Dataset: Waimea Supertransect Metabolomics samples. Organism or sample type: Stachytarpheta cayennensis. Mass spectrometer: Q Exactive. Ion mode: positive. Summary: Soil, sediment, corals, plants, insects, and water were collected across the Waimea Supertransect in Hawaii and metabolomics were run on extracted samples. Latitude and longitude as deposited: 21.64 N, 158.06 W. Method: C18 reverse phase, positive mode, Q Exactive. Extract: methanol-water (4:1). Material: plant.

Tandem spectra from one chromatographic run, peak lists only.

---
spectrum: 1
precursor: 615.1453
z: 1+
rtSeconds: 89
peakList:
  129.0225: 18
  132.9810: 28
  147.0330: 23
  150.9915: 34
  190.9864: 26
  208.9970: 43
  231.0175: 20
  249.0282: 100
  307.0336: 69
  423.0817: 43

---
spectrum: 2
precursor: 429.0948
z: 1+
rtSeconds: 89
peakList:
  118.9719: 5
  120.9874: 5
  147.0393: 10
  161.0186: 47
  175.0342: 9
  191.0293: 9
  217.0471: 4
  229.1015: 12
  237.0345: 100

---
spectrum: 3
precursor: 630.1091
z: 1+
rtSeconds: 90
peakList:
  220.0029: 66
  245.9817: 30
  259.9978: 35
  275.9925: 27
  286.0501: 20
  290.0449: 36
  319.9825: 100
  321.9980: 38
  337.9931: 23
  362.0292: 26

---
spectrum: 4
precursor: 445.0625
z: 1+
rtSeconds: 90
peakList:
  154.9627: 26
  181.0148: 29
  223.0618: 44
  241.0725: 22
  252.9994: 28
  271.0100: 74
  293.0294: 29
  311.0413: 100
  325.0575: 16
  369.0468: 52

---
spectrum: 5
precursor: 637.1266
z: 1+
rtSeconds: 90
peakList:
  154.9629: 16
  223.0618: 28
  252.9995: 29
  271.0101: 71
  293.0305: 31
  307.0462: 19
  311.0415: 100
  369.0475: 69
  387.0580: 22
  445.0639: 98

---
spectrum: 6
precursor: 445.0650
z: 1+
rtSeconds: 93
peakList:
  154.9630: 18
  181.0151: 25
  223.0621: 37
  241.0722: 20
  252.9995: 26
  271.0101: 70
  293.0305: 28
  311.0414: 100
  325.0583: 14
  369.0472: 48

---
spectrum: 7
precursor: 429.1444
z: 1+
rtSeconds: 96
peakList:
  118.9720: 5
  147.0392: 11
  161.0185: 46
  175.0342: 9
  191.0295: 11
  217.0470: 19
  229.1020: 5
  237.0002: 7
  237.0345: 100
  249.0739: 8

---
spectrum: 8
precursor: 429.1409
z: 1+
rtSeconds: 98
peakList:
  147.0395: 3
  161.0185: 18
  175.0343: 3
  217.0472: 11
  229.1021: 3
  236.9975: 4
  237.0346: 36
  249.0743: 5
  267.0840: 3
  429.1367: 100

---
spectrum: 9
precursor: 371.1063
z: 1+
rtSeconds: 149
peakList:
  85.0291: 5
  146.0602: 8
  149.0597: 20
  174.0549: 100
  177.0544: 41
  191.0703: 19
  195.0652: 7
  203.0527: 10
  336.1064: 14
  371.1115: 28

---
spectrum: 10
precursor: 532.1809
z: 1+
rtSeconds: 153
peakList:
  87.0448: 11
  159.9697: 3
  446.1448: 13
  513.1772: 3
  532.1816: 100

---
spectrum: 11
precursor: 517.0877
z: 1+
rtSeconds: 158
peakList:
  193.0496: 24
  207.0654: 45
  215.9724: 9
  265.9870: 31
  274.1072: 13
  275.1107: 19
  280.0029: 20
  354.0039: 9
  368.0187: 100
  408.0125: 11

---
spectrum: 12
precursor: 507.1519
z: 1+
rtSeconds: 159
peakList:
  215.0316: 12
  229.0470: 6
  247.0577: 100
  265.0682: 47
  461.0981: 3

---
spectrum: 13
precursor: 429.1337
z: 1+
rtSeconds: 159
peakList:
  185.0425: 9
  203.0522: 3
  217.0471: 14
  221.0776: 4
  231.0469: 13
  235.0563: 3
  249.0732: 9
  267.0831: 2
  411.1593: 3
  429.1333: 100

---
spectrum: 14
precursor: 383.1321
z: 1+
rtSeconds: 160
peakList:
  167.1065: 6
  168.1106: 9
  175.0390: 16
  176.0470: 11
  186.1209: 6
  190.0622: 4
  191.0704: 4
  221.0782: 6
  333.0593: 6
  383.1311: 100

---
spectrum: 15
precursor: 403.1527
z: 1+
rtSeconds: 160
peakList:
  86.0971: 11
  201.1235: 5
  203.0531: 2
  209.1161: 2
  223.1304: 2
  229.1183: 2
  329.1206: 10
  371.1321: 3
  385.1459: 5
  403.1573: 100

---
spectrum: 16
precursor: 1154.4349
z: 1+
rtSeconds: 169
peakList:
  85.0290: 3
  149.0597: 5
  177.0547: 20
  191.0703: 29
  195.0652: 11
  209.0809: 100

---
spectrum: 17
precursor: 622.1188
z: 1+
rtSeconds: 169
peakList:
  177.0546: 18
  191.0703: 18
  209.0809: 100
  263.9717: 19
  275.9926: 45
  277.0006: 36
  307.9977: 41
  378.0247: 12
  396.0351: 16
  410.0295: 51

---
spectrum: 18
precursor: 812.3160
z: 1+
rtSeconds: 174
peakList:
  149.0597: 7
  177.0546: 23
  191.0703: 13
  195.0652: 13
  209.0808: 100

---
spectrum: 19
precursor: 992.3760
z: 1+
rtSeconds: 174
peakList:
  149.0598: 5
  177.0547: 18
  191.0703: 15
  195.0653: 11
  209.0809: 100
  227.0913: 3

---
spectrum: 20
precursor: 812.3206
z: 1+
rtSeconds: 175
peakList:
  149.0597: 6
  177.0547: 23
  191.0703: 12
  195.0653: 13
  209.0809: 100
  227.0914: 5
  259.1114: 5

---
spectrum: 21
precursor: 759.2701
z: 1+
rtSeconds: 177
peakList:
  149.0598: 15
  159.0441: 17
  177.0546: 47
  191.0703: 100
  195.0653: 17
  209.0809: 51
  429.1363: 9

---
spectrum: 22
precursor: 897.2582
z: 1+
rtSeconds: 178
peakList:
  251.0227: 34
  265.0396: 43
  283.0490: 57
  307.0488: 40
  325.0594: 41
  349.0594: 17
  377.0540: 23
  427.0910: 47
  445.1019: 100
  491.1078: 59

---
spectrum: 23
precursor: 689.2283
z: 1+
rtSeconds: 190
peakList:
  265.1098: 5
  297.1003: 4
  387.1820: 11
  451.1436: 100
  625.1750: 40
  657.2018: 17
  689.2247: 7

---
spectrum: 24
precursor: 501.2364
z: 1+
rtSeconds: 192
peakList:
  185.0427: 7
  187.0585: 8
  209.0821: 9
  235.9765: 12
  263.9717: 28
  307.9977: 58
  339.1783: 31
  347.0956: 16
  410.0300: 37
  501.2322: 100

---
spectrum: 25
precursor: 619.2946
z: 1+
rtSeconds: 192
peakList:
  140.0685: 4
  145.8148: 3
  148.0471: 4
  439.2286: 16
  441.2453: 31
  457.1521: 4
  457.2385: 5
  601.1884: 4
  619.2940: 100

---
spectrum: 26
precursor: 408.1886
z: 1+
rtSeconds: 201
peakList:
  81.0705: 3
  105.0703: 7
  133.0649: 5
  151.0754: 10
  161.0597: 12
  165.0911: 14
  179.0703: 28
  193.0860: 100
  211.0965: 49

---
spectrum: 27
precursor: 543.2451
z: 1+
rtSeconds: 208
peakList:
  130.0501: 11
  206.0810: 22
  245.0631: 10
  277.1777: 36
  287.0367: 5
  289.0529: 100
  365.2656: 6
  481.1920: 6
  499.2514: 10
  543.2422: 68

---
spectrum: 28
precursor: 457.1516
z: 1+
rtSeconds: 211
peakList:
  199.0368: 28
  219.0176: 20
  231.0629: 100
  237.0280: 14
  249.0733: 16
  287.0371: 17
  309.1379: 18
  411.1691: 89
  425.1423: 30
  429.1798: 20

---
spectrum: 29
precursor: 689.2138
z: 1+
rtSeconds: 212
peakList:
  265.1093: 5
  289.0529: 4
  387.1819: 12
  423.2351: 16
  425.2510: 10
  441.2467: 5
  451.1436: 100
  625.1753: 45
  645.3094: 6
  657.2017: 26

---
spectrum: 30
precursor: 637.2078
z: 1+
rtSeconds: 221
peakList:
  177.1638: 8
  217.0472: 14
  231.0643: 4
  249.0736: 5
  429.1369: 100
  637.2103: 31

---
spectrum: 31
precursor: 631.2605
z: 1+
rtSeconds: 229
peakList:
  235.0426: 12
  261.1826: 16
  405.2251: 11
  407.2406: 11
  421.2199: 10
  423.2351: 18
  437.2079: 19
  439.2301: 12
  455.2250: 35
  631.2679: 100

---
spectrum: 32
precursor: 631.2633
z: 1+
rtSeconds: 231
peakList:
  235.0421: 10
  261.1824: 19
  407.2401: 8
  419.2039: 12
  421.2209: 11
  423.2356: 12
  437.2068: 22
  439.2302: 14
  455.2250: 38
  631.2634: 100

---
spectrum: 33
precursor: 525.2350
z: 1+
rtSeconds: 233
peakList:
  203.0533: 4
  217.0472: 34
  231.0627: 4
  245.0632: 13
  249.0735: 8
  259.1667: 12
  287.0374: 9
  289.0529: 100
  299.1103: 22
  481.2413: 20

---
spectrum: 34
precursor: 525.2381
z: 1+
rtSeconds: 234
peakList:
  287.0371: 14
  289.0528: 40
  393.1888: 19
  421.2193: 14
  437.1787: 24
  445.2198: 37
  463.2303: 82
  481.2410: 95
  489.2096: 45
  507.2206: 100

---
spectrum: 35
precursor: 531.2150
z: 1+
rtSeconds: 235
peakList:
  127.0003: 3
  201.0368: 4
  203.0526: 3
  313.1620: 57
  351.2872: 4
  375.0893: 10
  377.0836: 15
  379.0999: 5
  487.2151: 21
  531.2130: 100

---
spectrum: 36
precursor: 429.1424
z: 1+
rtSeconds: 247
peakList:
  159.0441: 8
  189.0547: 9
  190.0625: 13
  191.0704: 26
  217.0472: 15
  221.0807: 11
  249.0723: 5
  347.0915: 4
  365.1025: 6
  429.1370: 100

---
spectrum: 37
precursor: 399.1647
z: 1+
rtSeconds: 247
peakList:
  159.0441: 16
  190.0599: 8
  191.0706: 45
  192.0739: 20
  193.0761: 16
  243.0474: 11
  287.0371: 16
  355.1727: 57
  367.1130: 7
  399.1634: 100

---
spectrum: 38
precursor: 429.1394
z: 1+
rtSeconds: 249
peakList:
  159.0441: 8
  175.0389: 3
  189.0547: 4
  190.0626: 10
  191.0703: 25
  217.0472: 13
  249.0729: 4
  365.1020: 3
  397.1309: 3
  429.1370: 100

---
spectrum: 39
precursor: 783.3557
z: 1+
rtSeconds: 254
peakList:
  197.0210: 15
  198.0289: 16
  229.0472: 100
  231.0628: 19
  351.2140: 30
  373.0682: 19
  405.0945: 31
  423.1051: 22
  437.1207: 85
  455.1312: 90

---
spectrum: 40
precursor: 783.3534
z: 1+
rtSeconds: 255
peakList:
  197.0209: 17
  198.0287: 15
  229.0472: 100
  231.0632: 21
  351.2139: 33
  373.0672: 19
  405.0947: 30
  423.1049: 19
  437.1207: 89
  455.1312: 89

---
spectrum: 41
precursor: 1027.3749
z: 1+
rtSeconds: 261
peakList:
  197.0211: 14
  199.0371: 10
  229.0471: 100
  231.0634: 17
  373.0697: 16
  405.0938: 30
  423.1068: 11
  437.1204: 75
  455.1317: 73
  595.2343: 28

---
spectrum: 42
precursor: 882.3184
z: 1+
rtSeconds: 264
peakList:
  159.0441: 9
  189.0547: 16
  190.0626: 3
  191.0703: 79
  365.1021: 19
  397.1282: 100
  415.1388: 71

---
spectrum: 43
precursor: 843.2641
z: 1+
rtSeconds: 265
peakList:
  197.0209: 14
  198.0292: 5
  199.0363: 6
  217.0475: 9
  229.0472: 68
  231.0629: 12
  373.0684: 14
  405.0944: 18
  429.1366: 100
  437.1206: 44

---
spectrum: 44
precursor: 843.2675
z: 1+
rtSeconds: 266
peakList:
  197.0209: 11
  198.0291: 5
  217.0467: 7
  229.0470: 61
  231.0627: 11
  373.0676: 14
  377.0992: 4
  405.0945: 14
  429.1366: 100
  437.1208: 45

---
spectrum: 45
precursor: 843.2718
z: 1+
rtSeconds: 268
peakList:
  197.0211: 16
  198.0283: 4
  199.0368: 7
  217.0471: 8
  229.0472: 75
  231.0627: 14
  373.0685: 15
  405.0948: 18
  429.1368: 100
  437.1206: 50

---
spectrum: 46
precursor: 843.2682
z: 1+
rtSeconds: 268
peakList:
  197.0209: 14
  198.0289: 4
  199.0368: 6
  217.0472: 7
  229.0472: 76
  231.0628: 12
  373.0684: 12
  405.0944: 19
  429.1368: 100
  437.1207: 50

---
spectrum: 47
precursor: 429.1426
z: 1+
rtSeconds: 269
peakList:
  159.0441: 11
  175.0387: 3
  189.0546: 9
  190.0625: 11
  191.0703: 38
  217.0472: 15
  249.0724: 5
  365.1027: 8
  397.1288: 9
  429.1370: 100

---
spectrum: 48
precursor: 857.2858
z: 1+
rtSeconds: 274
peakList:
  191.0713: 7
  217.0841: 15
  229.0470: 8
  245.0787: 100
  379.1151: 6
  423.1392: 14
  429.1359: 42
  451.1385: 48
  487.9886: 6
  857.2914: 8

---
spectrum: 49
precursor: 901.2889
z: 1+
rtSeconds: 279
peakList:
  197.0212: 17
  198.0288: 15
  229.0472: 100
  231.0627: 22
  373.0682: 18
  405.0940: 29
  437.1207: 90
  451.1358: 24
  455.1313: 78
  469.1473: 19

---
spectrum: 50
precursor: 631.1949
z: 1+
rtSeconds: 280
peakList:
  104.9927: 47
  148.9822: 34
  150.9980: 33
  176.9774: 26
  236.9982: 100
  347.0742: 34
  439.1707: 48
  493.1308: 64
  495.1462: 14
  631.1906: 13

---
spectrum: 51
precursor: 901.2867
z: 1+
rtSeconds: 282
peakList:
  197.0209: 16
  229.0472: 100
  231.0629: 22
  245.0782: 13
  373.0685: 16
  405.0958: 31
  437.1206: 96
  451.1375: 32
  455.1316: 76
  469.1464: 33

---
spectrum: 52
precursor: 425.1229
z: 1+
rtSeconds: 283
peakList:
  177.0549: 18
  178.0584: 23
  182.1545: 12
  195.0653: 13
  196.0691: 19
  209.0808: 61
  210.0843: 100
  347.0887: 66
  379.1153: 38
  425.1200: 32

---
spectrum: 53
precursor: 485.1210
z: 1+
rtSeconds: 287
peakList:
  161.0192: 7
  214.0022: 6
  231.0966: 20
  245.0212: 100
  247.0368: 24
  389.0419: 11
  405.1483: 18
  421.0683: 59
  453.0951: 60
  467.1095: 7

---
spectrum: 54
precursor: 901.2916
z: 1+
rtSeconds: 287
peakList:
  197.0214: 18
  198.0284: 10
  199.0365: 11
  229.0471: 100
  231.0630: 19
  373.0682: 24
  405.0925: 28
  437.1207: 86
  455.1307: 35
  469.1473: 41

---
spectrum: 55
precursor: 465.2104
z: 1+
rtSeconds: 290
peakList:
  207.0650: 17
  217.0321: 20
  221.1149: 15
  289.1762: 26
  291.1557: 25
  375.2141: 15
  383.1659: 12
  429.1883: 15
  447.1988: 15
  465.2076: 100

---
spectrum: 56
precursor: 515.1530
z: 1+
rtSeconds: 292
peakList:
  176.0445: 19
  215.0317: 20
  217.0476: 17
  244.0341: 34
  244.0708: 31
  245.0785: 19
  247.0579: 19
  345.0944: 12
  451.0991: 27
  483.1261: 100

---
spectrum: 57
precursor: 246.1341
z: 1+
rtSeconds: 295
peakList:
  137.0084: 5
  153.0034: 37
  155.0191: 18
  171.0140: 100
  179.0555: 33
  197.0661: 78
  205.1074: 20
  220.0820: 3
  223.1181: 37

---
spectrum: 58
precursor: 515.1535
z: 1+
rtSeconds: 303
peakList:
  177.0546: 17
  189.0528: 11
  191.0704: 14
  197.0208: 26
  217.0473: 13
  217.0835: 16
  245.0785: 93
  451.0899: 65
  451.1476: 16
  483.1216: 100

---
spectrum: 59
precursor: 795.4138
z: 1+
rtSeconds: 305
peakList:
  301.0891: 15
  373.1109: 7
  385.1852: 11
  469.2042: 26
  541.2267: 14
  641.3099: 8
  667.3270: 16
  709.3400: 38
  777.4010: 8
  795.4139: 100

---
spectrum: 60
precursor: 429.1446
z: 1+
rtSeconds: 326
peakList:
  159.0442: 21
  189.0547: 20
  190.0630: 23
  191.0703: 100
  217.0472: 31
  221.0809: 24
  249.0731: 12
  337.1071: 6
  365.1021: 21
  397.1289: 37

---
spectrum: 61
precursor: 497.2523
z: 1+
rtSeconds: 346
peakList:
  119.0861: 4
  131.0491: 3
  159.0442: 41
  191.0704: 100
  497.2536: 78

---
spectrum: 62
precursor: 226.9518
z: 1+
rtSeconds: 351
peakList:
  90.9772: 100
  114.9565: 4
  117.9805: 4
  121.0651: 6
  149.0599: 15
  158.9642: 10
  161.9697: 5
  177.0547: 19
  195.0654: 16
  209.0809: 13

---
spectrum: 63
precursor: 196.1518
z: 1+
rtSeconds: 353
peakList:
  81.0705: 19
  89.0423: 8
  91.0579: 100
  93.0372: 9
  105.0734: 15
  107.0527: 20
  113.9641: 10
  114.0737: 7
  173.1357: 67
  196.1522: 10

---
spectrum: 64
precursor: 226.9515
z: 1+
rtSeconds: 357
peakList:
  90.9772: 100
  117.9803: 4
  121.0651: 6
  135.0445: 4
  149.0598: 12
  158.9643: 10
  161.9695: 6
  177.0546: 19
  195.0654: 13
  209.0808: 10

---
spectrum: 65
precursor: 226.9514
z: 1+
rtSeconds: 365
peakList:
  90.9772: 100
  107.0493: 4
  117.9802: 4
  121.0652: 4
  149.0599: 12
  158.9640: 9
  161.9693: 6
  177.0546: 19
  195.0651: 14
  209.0813: 11

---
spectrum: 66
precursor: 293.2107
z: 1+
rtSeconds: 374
peakList:
  81.0704: 35
  95.0860: 28
  105.0703: 24
  107.0860: 23
  109.1016: 24
  119.0857: 33
  133.1013: 35
  137.0963: 40
  275.2005: 74
  293.2097: 100

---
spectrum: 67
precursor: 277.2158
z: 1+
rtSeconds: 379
peakList:
  79.0549: 9
  81.0706: 11
  93.0705: 17
  95.0860: 8
  107.0861: 12
  121.1018: 12
  135.1167: 14
  147.1171: 10
  212.9468: 12
  277.2147: 100

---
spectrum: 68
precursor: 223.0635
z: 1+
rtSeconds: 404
peakList:
  96.9723: 20
  112.9671: 99
  140.9617: 100
  149.0235: 37
  158.9727: 63
  177.0544: 33
  191.0346: 17
  191.0704: 25
  209.0445: 20
  223.0635: 95

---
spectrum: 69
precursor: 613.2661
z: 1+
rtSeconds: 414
peakList:
  438.2085: 3
  439.2137: 2
  466.2010: 4
  493.2228: 2
  525.2527: 11
  538.2184: 3
  553.2451: 41
  581.2411: 2
  585.2704: 2
  613.2663: 100

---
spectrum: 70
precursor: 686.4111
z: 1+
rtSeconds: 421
peakList:
  149.0595: 10
  177.0546: 26
  191.0709: 3
  195.0655: 18
  209.0809: 100

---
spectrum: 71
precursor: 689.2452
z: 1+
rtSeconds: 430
peakList:
  455.1716: 12
  527.1572: 18
  539.1956: 11
  543.2235: 16
  571.2189: 100
  602.2372: 28
  629.2249: 41
  630.2266: 25
  657.2187: 40
  689.2439: 12

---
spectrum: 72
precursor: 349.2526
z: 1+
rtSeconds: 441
peakList:
  93.0705: 59
  95.0860: 66
  105.0704: 69
  107.0859: 60
  109.1016: 64
  119.0859: 100
  121.1015: 98
  145.1012: 66
  157.1013: 59
  349.2504: 61

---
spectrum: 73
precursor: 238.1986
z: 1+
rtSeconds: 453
peakList:
  75.0268: 14
  77.0424: 11
  91.0579: 56
  93.0372: 13
  105.0731: 8
  115.0941: 31
  133.1045: 100
  156.1208: 9
  159.1201: 6
  215.1829: 25

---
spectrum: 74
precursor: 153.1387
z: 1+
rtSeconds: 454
peakList:
  79.9970: 2
  89.0025: 27
  98.0078: 9
  100.0148: 2
  101.0116: 6
  112.0183: 7
  117.9598: 11
  135.9702: 5
  140.9755: 3
  153.1387: 100

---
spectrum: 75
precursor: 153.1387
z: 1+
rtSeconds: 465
peakList:
  79.9971: 2
  89.0025: 24
  98.0077: 10
  100.0147: 2
  101.0116: 5
  112.0183: 6
  117.9598: 11
  135.9702: 5
  140.9757: 3
  153.1387: 100

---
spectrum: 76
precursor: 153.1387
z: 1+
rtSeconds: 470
peakList:
  79.9971: 2
  89.0025: 25
  98.0077: 9
  100.0147: 3
  101.0116: 6
  112.0183: 6
  117.9598: 11
  135.9702: 5
  140.9756: 3
  153.1387: 100

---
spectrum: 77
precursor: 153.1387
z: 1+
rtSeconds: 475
peakList:
  79.9971: 1
  89.0025: 22
  98.0077: 8
  100.0148: 2
  101.0116: 5
  112.0182: 6
  117.9598: 10
  135.9701: 5
  140.9754: 2
  153.1386: 100

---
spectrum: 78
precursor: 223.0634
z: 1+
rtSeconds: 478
peakList:
  96.9723: 35
  112.9671: 90
  140.9617: 100
  149.0238: 28
  158.9723: 70
  164.0816: 15
  177.0551: 25
  191.0336: 14
  209.0446: 13
  223.0637: 16

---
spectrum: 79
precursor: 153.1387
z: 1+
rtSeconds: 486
peakList:
  79.9971: 1
  89.0025: 20
  98.0078: 8
  100.0147: 2
  101.0113: 4
  112.0184: 5
  117.9598: 7
  135.9702: 4
  140.9755: 3
  153.1387: 100

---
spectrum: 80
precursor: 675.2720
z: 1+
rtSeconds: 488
peakList:
  470.1907: 12
  514.1788: 16
  557.2416: 28
  588.2569: 6
  615.2462: 14
  616.2476: 80
  643.2502: 56
  644.2595: 25
  645.2666: 34
  675.2789: 100

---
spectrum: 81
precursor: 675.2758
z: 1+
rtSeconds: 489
peakList:
  513.1753: 4
  514.1816: 6
  556.2066: 7
  557.2386: 10
  615.2455: 6
  616.2471: 45
  643.2527: 69
  644.2620: 33
  645.2719: 30
  675.2790: 100

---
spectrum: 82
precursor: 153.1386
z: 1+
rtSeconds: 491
peakList:
  79.9971: 2
  89.0025: 22
  98.0077: 9
  100.0146: 2
  101.0116: 5
  112.0183: 6
  117.9598: 9
  135.9702: 5
  140.9754: 3
  153.1387: 100

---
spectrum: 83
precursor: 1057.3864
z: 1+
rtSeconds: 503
peakList:
  152.1830: 3
  229.0478: 3
  230.0558: 10
  561.2505: 39
  621.2691: 29
  643.2529: 100
  645.2638: 7
  789.7155: 3

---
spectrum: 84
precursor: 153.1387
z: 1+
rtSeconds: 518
peakList:
  79.9969: 1
  89.0025: 16
  98.0077: 6
  100.0146: 2
  101.0117: 4
  112.0183: 5
  117.9598: 7
  135.9702: 4
  140.9757: 2
  153.1387: 100

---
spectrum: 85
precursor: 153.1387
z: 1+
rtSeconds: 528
peakList:
  79.9971: 1
  89.0025: 15
  98.0078: 5
  100.0148: 1
  101.0116: 4
  112.0184: 4
  117.9598: 6
  135.9703: 3
  140.9756: 2
  153.1387: 100

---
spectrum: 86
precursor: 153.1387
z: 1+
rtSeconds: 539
peakList:
  89.0025: 12
  98.0077: 5
  100.0148: 1
  101.0115: 3
  112.0184: 4
  117.9598: 5
  118.9678: 1
  135.9701: 2
  140.9754: 1
  153.1387: 100

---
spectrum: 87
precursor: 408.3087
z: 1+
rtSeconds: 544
peakList:
  81.0191: 77
  94.0267: 35
  150.0888: 19
  164.1046: 15
  178.1204: 17
  192.1361: 16
  206.1515: 15
  221.1748: 22
  250.1774: 100
  266.1716: 30

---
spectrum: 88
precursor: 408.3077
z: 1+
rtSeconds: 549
peakList:
  81.0191: 95
  94.0269: 46
  150.0889: 19
  164.1045: 22
  178.1203: 22
  192.1361: 13
  206.1513: 20
  221.1749: 30
  250.1777: 100
  266.1720: 19

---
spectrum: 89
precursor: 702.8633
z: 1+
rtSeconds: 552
peakList:
  90.9771: 38
  158.9641: 51
  226.9514: 100
  294.9391: 5
  362.9254: 19
  430.9139: 5

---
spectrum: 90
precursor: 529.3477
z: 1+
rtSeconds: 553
peakList:
  195.0995: 17
  214.9858: 3
  229.0014: 10
  251.1264: 4
  257.0322: 4
  283.2628: 3
  284.2681: 3
  307.1572: 17
  335.2572: 4
  529.3497: 100

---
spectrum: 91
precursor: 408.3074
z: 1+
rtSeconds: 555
peakList:
  81.0191: 89
  94.0269: 33
  136.0738: 13
  150.0892: 15
  164.1042: 16
  178.1202: 22
  206.1520: 15
  221.1752: 26
  250.1777: 100
  266.1724: 20

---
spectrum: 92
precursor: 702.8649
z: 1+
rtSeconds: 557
peakList:
  90.9772: 41
  158.9642: 54
  226.9515: 100
  294.9398: 4
  362.9265: 20
  430.9147: 6

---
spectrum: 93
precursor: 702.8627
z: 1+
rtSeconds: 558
peakList:
  90.9771: 39
  158.9641: 43
  226.9514: 100
  294.9397: 4
  362.9261: 17
  430.9138: 5

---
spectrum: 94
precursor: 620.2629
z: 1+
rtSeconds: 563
peakList:
  280.8953: 9
  473.1959: 35
  474.2032: 14
  475.2083: 9
  533.2148: 26
  560.2366: 13
  561.2504: 78
  588.2385: 13
  605.2369: 9
  620.2632: 100

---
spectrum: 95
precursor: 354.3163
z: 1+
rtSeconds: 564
peakList:
  75.0268: 49
  77.0060: 48
  79.0217: 39
  93.0372: 57
  95.0164: 100
  117.0733: 67
  131.0887: 60
  313.2912: 41
  331.3020: 66
  354.3189: 19

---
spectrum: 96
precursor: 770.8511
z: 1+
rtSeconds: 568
peakList:
  90.9772: 35
  158.9641: 53
  226.9515: 100
  294.9393: 4
  362.9261: 21
  430.9117: 12

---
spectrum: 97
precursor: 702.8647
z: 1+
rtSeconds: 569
peakList:
  90.9772: 37
  158.9641: 44
  226.9516: 100
  294.9380: 5
  362.9265: 20
  430.9141: 4

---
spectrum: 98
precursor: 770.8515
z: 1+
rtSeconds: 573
peakList:
  90.9772: 34
  158.9642: 44
  226.9515: 100
  294.9393: 4
  362.9262: 22
  430.9145: 11

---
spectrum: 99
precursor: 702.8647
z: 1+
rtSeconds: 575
peakList:
  90.9772: 33
  158.9642: 46
  226.9515: 100
  294.9378: 4
  362.9262: 19
  430.9155: 5

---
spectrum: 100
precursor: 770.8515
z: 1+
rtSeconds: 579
peakList:
  90.9772: 35
  158.9642: 49
  226.9516: 100
  294.9390: 4
  362.9261: 23
  430.9142: 13

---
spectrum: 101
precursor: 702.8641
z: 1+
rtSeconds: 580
peakList:
  90.9772: 34
  158.9642: 46
  226.9516: 100
  294.9381: 4
  362.9263: 19
  430.9146: 5

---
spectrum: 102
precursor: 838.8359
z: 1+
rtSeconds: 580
peakList:
  90.9772: 25
  158.9641: 40
  226.9516: 100
  294.9383: 5
  362.9264: 25
  430.9140: 18

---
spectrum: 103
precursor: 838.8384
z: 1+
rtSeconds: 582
peakList:
  90.9771: 27
  158.9641: 38
  226.9516: 100
  294.9383: 5
  362.9263: 26
  430.9145: 19

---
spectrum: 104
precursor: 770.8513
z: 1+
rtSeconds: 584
peakList:
  90.9772: 36
  158.9641: 49
  226.9515: 100
  294.9400: 3
  362.9261: 23
  430.9140: 13

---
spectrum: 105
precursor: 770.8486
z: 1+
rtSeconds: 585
peakList:
  90.9772: 33
  158.9642: 41
  226.9516: 100
  294.9394: 3
  362.9262: 20
  430.9131: 12

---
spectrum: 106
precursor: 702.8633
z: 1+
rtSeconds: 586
peakList:
  90.9772: 36
  158.9641: 47
  226.9515: 100
  294.9381: 4
  362.9263: 20
  430.9131: 5

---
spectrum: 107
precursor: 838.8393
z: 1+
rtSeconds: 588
peakList:
  90.9772: 30
  158.9642: 38
  226.9516: 100
  294.9379: 4
  362.9263: 23
  430.9141: 20

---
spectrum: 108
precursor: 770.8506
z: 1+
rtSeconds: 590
peakList:
  90.9772: 33
  158.9642: 44
  226.9516: 100
  294.9399: 4
  362.9262: 22
  430.9141: 10

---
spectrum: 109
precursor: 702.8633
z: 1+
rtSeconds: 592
peakList:
  90.9772: 33
  158.9641: 41
  226.9515: 100
  294.9383: 5
  362.9262: 19
  430.9136: 6

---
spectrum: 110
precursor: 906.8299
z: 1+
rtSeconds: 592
peakList:
  90.9772: 29
  158.9642: 41
  226.9515: 100
  362.9261: 21
  430.9131: 22
  498.8999: 5

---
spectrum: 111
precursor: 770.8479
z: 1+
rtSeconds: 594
peakList:
  90.9772: 33
  158.9641: 42
  226.9515: 100
  294.9408: 4
  362.9261: 20
  430.9135: 11

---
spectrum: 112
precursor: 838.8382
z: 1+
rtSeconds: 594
peakList:
  90.9772: 26
  158.9641: 41
  226.9515: 100
  294.9389: 4
  362.9261: 23
  430.9142: 19

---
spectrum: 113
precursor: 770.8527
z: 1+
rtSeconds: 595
peakList:
  90.9772: 32
  158.9642: 45
  226.9516: 100
  294.9395: 3
  362.9259: 21
  430.9138: 13

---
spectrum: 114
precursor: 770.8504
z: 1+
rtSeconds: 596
peakList:
  90.9772: 33
  158.9642: 46
  226.9515: 100
  362.9262: 21
  430.9137: 11

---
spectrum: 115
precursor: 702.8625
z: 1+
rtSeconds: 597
peakList:
  90.9771: 37
  158.9641: 52
  226.9514: 100
  294.9386: 5
  362.9260: 21
  430.9133: 6

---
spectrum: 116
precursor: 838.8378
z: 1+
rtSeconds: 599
peakList:
  90.9772: 30
  158.9641: 41
  226.9514: 100
  294.9373: 4
  362.9262: 25
  430.9135: 19

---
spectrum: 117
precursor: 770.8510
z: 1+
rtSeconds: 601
peakList:
  90.9772: 34
  158.9641: 48
  226.9515: 100
  294.9373: 4
  362.9262: 24
  430.9150: 10

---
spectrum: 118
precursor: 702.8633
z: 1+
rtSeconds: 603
peakList:
  90.9772: 37
  158.9641: 46
  226.9515: 100
  294.9387: 4
  362.9264: 20
  430.9140: 5
